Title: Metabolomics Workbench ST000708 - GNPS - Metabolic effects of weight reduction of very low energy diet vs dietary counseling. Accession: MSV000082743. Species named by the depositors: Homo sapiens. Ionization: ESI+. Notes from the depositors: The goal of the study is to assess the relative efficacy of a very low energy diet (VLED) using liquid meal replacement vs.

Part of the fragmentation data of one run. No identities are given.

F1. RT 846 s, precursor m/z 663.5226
m/z (Th)  I(rel)
88.1138  64
102.1276  185
383.1365  107
439.1987  270
439.2285  23
495.2652  920
551.3273  720
562.3989  662
576.4142  999
607.3926  925
663.5261  649

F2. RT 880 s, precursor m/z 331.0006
m/z (Th)  I(rel)
80.9775  66
91.0558  110
92.0569  58
98.9843  884
100.9883  46
104.9937  65
149.0227  196
150.0264  264
174.9919  153
176.9888  254
177.0014  117
205.0312  35
206.0884  87
210.9885  97
211.0323  44
234.9022  37
248.9725  67
252.9926  290
254.9909  213
262.9839  192
270.9435  40
270.9674  40
271.9404  55
287.0043  144
296.2292  31
314.1538  140
314.1714  124
331.0031  999

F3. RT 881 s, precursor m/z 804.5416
m/z (Th)  I(rel)
301.1400  21
413.2652  999
414.2697  938
786.6819  21
804.5470  845

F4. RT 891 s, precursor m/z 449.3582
m/z (Th)  I(rel)
59.0628  999

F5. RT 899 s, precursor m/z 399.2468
m/z (Th)  I(rel)
88.1131  31
98.9757  24
101.0974  23
180.9810  39
199.0712  76
256.9641  333
278.9462  32
279.0609  76
299.1603  131
338.9673  999
339.0507  22
339.0892  29
339.1559  64
381.3128  112
382.3618  24
399.2501  629

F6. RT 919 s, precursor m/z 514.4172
m/z (Th)  I(rel)
88.1134  380
301.1366  79
413.2665  999
497.4561  118

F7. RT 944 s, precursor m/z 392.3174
m/z (Th)  I(rel)
57.0728  21
71.0870  35
113.1322  20
121.0284  20
149.0229  999
150.0260  520
167.0334  118
168.0369  58
279.1591  35
280.1629  69

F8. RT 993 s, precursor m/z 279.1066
m/z (Th)  I(rel)
54.9884  26
98.9758  999
149.0228  220
158.9953  265
159.0319  609
201.0457  122
219.0531  185
219.0889  144

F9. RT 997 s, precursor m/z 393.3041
m/z (Th)  I(rel)
57.0722  33
71.0873  46
113.1324  28
114.1378  24
121.0296  26
149.0229  999
150.0261  992
151.0279  618
167.0331  117
168.0367  114
169.0389  87
263.1540  27
272.9370  58
280.1594  62
281.1649  95

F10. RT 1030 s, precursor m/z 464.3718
m/z (Th)  I(rel)
73.0475  20
74.0977  942
88.1132  176
147.0658  50
149.0223  57
223.0661  53
326.9911  53
341.0175  60
341.0253  22
342.0126  65
343.0140  326
429.0878  158
429.3721  36
431.0836  268
447.1171  459
447.3474  118
464.3700  999

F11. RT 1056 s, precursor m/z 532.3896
m/z (Th)  I(rel)
55.0206  28
89.0063  22
115.0218  34
143.0157  309
161.0263  22
277.2163  50
329.2142  366
347.2248  24
403.2329  61
515.3610  135
515.4124  999
532.3827  590

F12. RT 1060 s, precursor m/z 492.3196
m/z (Th)  I(rel)
60.0836  26
102.1282  999
251.0446  28
307.1079  32
363.1725  94
419.2304  54
475.2963  108
492.3229  42

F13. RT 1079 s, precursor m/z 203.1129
m/z (Th)  I(rel)
82.9992  999
83.9995  27
100.9773  27
101.0090  638
101.0338  21
101.9498  57
102.0921  62
111.0042  53
143.0275  158
143.0563  631
161.0688  41
161.0956  23
185.1121  36
203.1147  216

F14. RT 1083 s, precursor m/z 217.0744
m/z (Th)  I(rel)
54.9885  103
71.9522  51
97.9954  23
98.9763  999
101.0621  24
114.9179  196
155.0784  73
156.9263  46
156.9409  29
156.9781  64
157.0166  529
158.0133  22
158.9417  94
158.9619  31
173.0762  79
174.9357  37
175.9769  29
199.1089  25
200.0961  21

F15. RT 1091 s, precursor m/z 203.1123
m/z (Th)  I(rel)
82.9988  999
101.0087  613
101.9541  55
102.0928  31
102.9552  20
111.0037  135
133.0633  23
142.0963  24
143.0190  182
143.0540  632
143.0754  21
161.0636  33
161.0895  44
162.0075  25
203.1157  198

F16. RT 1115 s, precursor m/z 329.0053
m/z (Th)  I(rel)
80.9764  69
98.9848  999
162.9292  25
174.9906  430
176.9879  178
250.9989  221
252.9975  417
253.0304  23
256.9702  23
268.9453  40
268.9635  32
329.0035  835
